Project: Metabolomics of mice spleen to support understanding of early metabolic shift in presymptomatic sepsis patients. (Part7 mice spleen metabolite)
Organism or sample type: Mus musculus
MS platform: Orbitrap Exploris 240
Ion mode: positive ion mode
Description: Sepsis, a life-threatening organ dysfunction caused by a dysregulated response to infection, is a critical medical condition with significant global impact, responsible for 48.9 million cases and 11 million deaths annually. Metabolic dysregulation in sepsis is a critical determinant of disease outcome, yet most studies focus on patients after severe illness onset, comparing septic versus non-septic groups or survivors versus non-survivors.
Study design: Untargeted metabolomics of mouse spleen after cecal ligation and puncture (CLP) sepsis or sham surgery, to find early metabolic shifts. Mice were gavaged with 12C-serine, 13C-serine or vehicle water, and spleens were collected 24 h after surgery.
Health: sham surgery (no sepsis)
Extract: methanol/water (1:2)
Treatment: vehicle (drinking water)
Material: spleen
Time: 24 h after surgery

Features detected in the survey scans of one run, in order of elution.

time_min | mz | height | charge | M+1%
6.96 | 765.398 | 1.6e6 | - | -
6.96 | 628.326 | 1.3e6 | - | -
6.96 | 628.125 | 1.2e6 | - | -
6.96 | 608.525 | 1.1e6 | - | -
6.96 | 627.925 | 9.1e5 | - | -
6.96 | 764.897 | 8.8e5 | 1 | 36
6.96 | 829.897 | 7.8e5 | 2 | 92
6.96 | 628.526 | 7.4e5 | - | -
6.96 | 558.321 | 5.8e5 | - | -
6.96 | 874.713 | 5.6e5 | - | -
6.96 | 84.462 | 4.8e5 | - | -
6.96 | 798.384 | 4.5e5 | - | -
6.96 | 790.650 | 4.5e5 | - | -
6.96 | 227.175 | 4.5e5 | - | -
6.96 | 770.643 | 3.4e5 | - | -
6.96 | 614.343 | 3.4e5 | - | -
6.96 | 115.075 | 3.2e5 | - | -
6.97 | 247.111 | 3.1e6 | - | -
6.97 | 437.274 | 2.6e6 | - | -
6.97 | 301.152 | 2.6e6 | - | -
6.97 | 713.378 | 2.4e6 | - | -
6.97 | 529.921 | 2.0e6 | 3 | 96
6.97 | 712.877 | 1.6e6 | - | -
6.97 | 180.102 | 1.3e6 | - | -
6.97 | 805.369 | 8.8e5 | 2 | 68
6.97 | 570.904 | 7.6e5 | - | -
6.97 | 821.337 | 4.0e5 | - | -
6.97 | 579.822 | 3.6e5 | - | -
6.97 | 88.265 | 3.6e5 | - | -
6.97 | 88.321 | 3.3e5 | - | -
6.97 | 132.102 | 3.1e5 | - | -
6.98 | 713.127 | 2.8e6 | 2 | 44
6.98 | 611.339 | 8.8e5 | - | -
6.98 | 401.262 | 8.3e5 | - | -
6.98 | 933.229 | 8.0e5 | - | -
6.98 | 933.345 | 7.4e5 | - | -
6.98 | 682.336 | 5.9e5 | - | -
6.98 | 933.642 | 5.6e5 | - | -
6.99 | 763.421 | 1.9e6 | 2 | 56
6.99 | 777.411 | 1.7e6 | 2 | 53
6.99 | 500.344 | 1.6e6 | - | -
6.99 | 622.418 | 1.4e6 | - | -
6.99 | 763.171 | 1.4e6 | 2 | 113
6.99 | 777.160 | 1.4e6 | 2 | 128
6.99 | 320.207 | 1.3e6 | - | -
6.99 | 610.939 | 1.3e6 | - | -
6.99 | 311.142 | 1.1e6 | - | -
6.99 | 679.370 | 1.1e6 | - | -
6.99 | 611.139 | 1.1e6 | - | -
6.99 | 679.119 | 1.1e6 | - | -
6.99 | 700.041 | 8.8e5 | 3 | 192
6.99 | 933.402 | 7.5e5 | - | -
6.99 | 678.868 | 7.0e5 | - | -
6.99 | 622.130 | 6.7e5 | - | -
6.99 | 933.582 | 5.7e5 | - | -
6.99 | 858.993 | 5.5e5 | - | -
6.99 | 231.170 | 5.0e5 | - | -
6.99 | 622.331 | 4.7e5 | - | -
6.99 | 933.700 | 3.3e5 | - | -
6.99 | 436.210 | 3.1e5 | - | -
7.01 | 736.396 | 2.7e6 | 3 | 103
7.01 | 802.414 | 2.2e6 | 2 | 145
7.01 | 803.166 | 1.8e6 | - | -
7.01 | 382.210 | 1.4e6 | - | -
7.01 | 552.799 | 1.2e6 | - | -
7.01 | 552.549 | 1.2e6 | 2 | 54
7.01 | 642.534 | 1.0e6 | - | -
7.01 | 642.332 | 8.2e5 | - | -
7.01 | 185.165 | 7.4e5 | - | -
7.01 | 886.460 | 5.8e5 | - | -
7.01 | 642.734 | 4.6e5 | - | -
7.01 | 757.870 | 4.3e5 | 2 | 117
7.01 | 808.156 | 3.2e5 | - | -
7.01 | 553.301 | 3.2e5 | - | -
7.02 | 318.181 | 1.9e6 | - | -
7.02 | 801.386 | 1.6e6 | 2 | 97
7.02 | 783.469 | 1.0e6 | 3 | 110
7.02 | 423.275 | 9.4e5 | - | -
7.02 | 819.623 | 9.1e5 | - | -
7.02 | 113.060 | 8.9e5 | - | -
7.02 | 352.166 | 8.3e5 | - | -
7.02 | 590.977 | 6.8e5 | 3 | 121
7.02 | 819.223 | 4.5e5 | - | -
7.02 | 77.095 | 4.3e5 | - | -
7.02 | 534.927 | 3.1e5 | - | -
7.02 | 802.016 | 3.0e5 | - | -
7.02 | 514.371 | 2.8e5 | - | -
7.03 | 772.383 | 2.1e6 | 2 | 84
7.03 | 747.019 | 1.7e6 | 1 | 54
7.03 | 747.819 | 1.6e6 | - | -
7.03 | 934.023 | 1.5e6 | - | -
7.03 | 732.812 | 1.5e6 | - | -
7.03 | 933.771 | 1.4e6 | 2 | 81
7.03 | 549.627 | 1.1e6 | 3 | 53
7.03 | 916.264 | 1.0e6 | - | -
7.03 | 704.338 | 9.5e5 | 2 | 84
7.03 | 819.423 | 9.3e5 | - | -
7.03 | 774.815 | 8.7e5 | - | -
7.03 | 819.823 | 8.6e5 | - | -
7.03 | 916.014 | 7.9e5 | 2 | 106
7.03 | 346.234 | 7.9e5 | - | -
7.03 | 934.524 | 7.5e5 | - | -
7.03 | 720.308 | 7.0e5 | 2 | 62
7.03 | 227.212 | 6.8e5 | - | -
7.03 | 933.524 | 6.2e5 | - | -
7.03 | 81.986 | 5.7e5 | - | -
7.03 | 692.114 | 5.5e5 | - | -
7.03 | 77.040 | 5.3e5 | - | -
7.03 | 820.025 | 5.1e5 | - | -
7.03 | 758.844 | 4.9e5 | 2 | 87
7.03 | 727.754 | 4.6e5 | 3 | 151
7.03 | 763.322 | 4.4e5 | - | -
7.03 | 670.135 | 3.9e5 | - | -
7.03 | 368.216 | 3.8e5 | - | -
7.03 | 691.863 | 3.5e5 | - | -
7.03 | 515.257 | 3.3e5 | - | -
7.04 | 747.856 | 3.3e6 | 2 | 80
7.04 | 733.012 | 2.9e6 | - | -
7.04 | 733.212 | 2.8e6 | - | -
7.04 | 747.621 | 2.8e6 | - | -
7.04 | 659.751 | 2.5e6 | - | -
7.04 | 659.150 | 2.5e6 | 1 | 18
7.04 | 733.413 | 1.5e6 | - | -
7.04 | 81.875 | 1.5e6 | - | -
7.04 | 829.431 | 1.5e6 | 2 | 54
7.04 | 763.824 | 1.4e6 | 2 | 82
7.04 | 733.613 | 1.3e6 | - | -
7.04 | 81.930 | 1.3e6 | - | -
7.04 | 445.287 | 1.3e6 | - | -
7.04 | 659.952 | 1.2e6 | - | -
7.04 | 540.320 | 1.2e6 | - | -
7.04 | 829.181 | 1.1e6 | 2 | 119
7.04 | 837.416 | 1.0e6 | - | -
7.04 | 549.794 | 8.3e5 | - | -
7.04 | 378.239 | 6.9e5 | - | -
7.04 | 837.166 | 6.4e5 | 2 | 129
7.04 | 69.045 | 5.4e5 | - | -
7.04 | 663.948 | 5.3e5 | - | -
7.04 | 376.224 | 5.1e5 | - | -
7.04 | 768.089 | 4.7e5 | - | -
7.04 | 88.076 | 4.3e5 | - | -
7.04 | 775.315 | 4.0e5 | - | -
7.04 | 509.551 | 3.8e5 | - | -
7.04 | 81.873 | 3.2e5 | - | -
7.04 | 81.929 | 2.8e5 | - | -
7.04 | 400.221 | 2.7e5 | - | -
7.05 | 479.229 | 1.2e6 | 1 | 37
7.05 | 774.214 | 5.8e5 | - | -
7.05 | 276.126 | 5.1e5 | - | -
7.05 | 774.015 | 5.0e5 | - | -
7.05 | 845.229 | 4.6e5 | - | -
7.05 | 621.929 | 4.4e5 | - | -
7.05 | 622.532 | 3.8e5 | - | -
7.05 | 968.017 | 3.5e5 | - | -
7.06 | 967.516 | 1.0e6 | - | -
7.06 | 967.266 | 9.3e5 | 2 | 62
7.06 | 467.301 | 8.6e5 | 2 | 50
7.06 | 342.238 | 8.3e5 | - | -
7.06 | 203.121 | 6.1e5 | - | -
7.06 | 774.417 | 5.1e5 | - | -
7.06 | 803.961 | 4.2e5 | - | -
7.06 | 213.110 | 3.7e5 | - | -
7.06 | 802.389 | 3.2e5 | - | -
7.06 | 803.863 | 2.9e5 | - | -
7.07 | 630.929 | 2.7e6 | - | -
7.07 | 631.129 | 2.5e6 | - | -
7.07 | 630.728 | 2.0e6 | - | -
7.07 | 631.330 | 1.5e6 | - | -
7.07 | 793.903 | 7.7e5 | - | -
7.07 | 631.530 | 7.3e5 | - | -
7.07 | 794.155 | 5.4e5 | - | -
7.07 | 453.344 | 4.4e5 | - | -
7.07 | 892.966 | 4.4e5 | - | -
7.07 | 325.222 | 4.0e5 | - | -
7.07 | 802.138 | 3.9e5 | - | -
7.07 | 730.784 | 3.7e5 | - | -
7.07 | 730.875 | 2.8e5 | - | -
7.08 | 919.066 | 2.9e6 | - | -
7.08 | 765.890 | 2.9e6 | 3 | 111
7.08 | 919.267 | 2.6e6 | - | -
7.08 | 311.142 | 2.5e6 | - | -
7.08 | 918.866 | 2.5e6 | 1 | 18
7.08 | 766.391 | 2.2e6 | - | -
7.08 | 919.468 | 2.0e6 | - | -
7.08 | 751.552 | 1.7e6 | - | -
7.08 | 901.861 | 1.4e6 | - | -
7.08 | 751.385 | 1.4e6 | 3 | 100
7.08 | 881.979 | 1.4e6 | 2 | 108
7.08 | 901.660 | 1.3e6 | - | -
7.08 | 465.305 | 1.3e6 | - | -
7.08 | 901.460 | 1.3e6 | 1 | 24
7.08 | 918.666 | 1.1e6 | 1 | 88
7.08 | 765.723 | 1.1e6 | 1 | 56
7.08 | 705.223 | 1.1e6 | - | -
7.08 | 769.515 | 9.8e5 | - | -
7.08 | 751.887 | 9.3e5 | - | -
7.08 | 595.649 | 9.0e5 | 3 | 87
7.08 | 902.062 | 8.9e5 | - | -
7.08 | 683.894 | 7.2e5 | - | -
7.08 | 683.643 | 6.6e5 | - | -
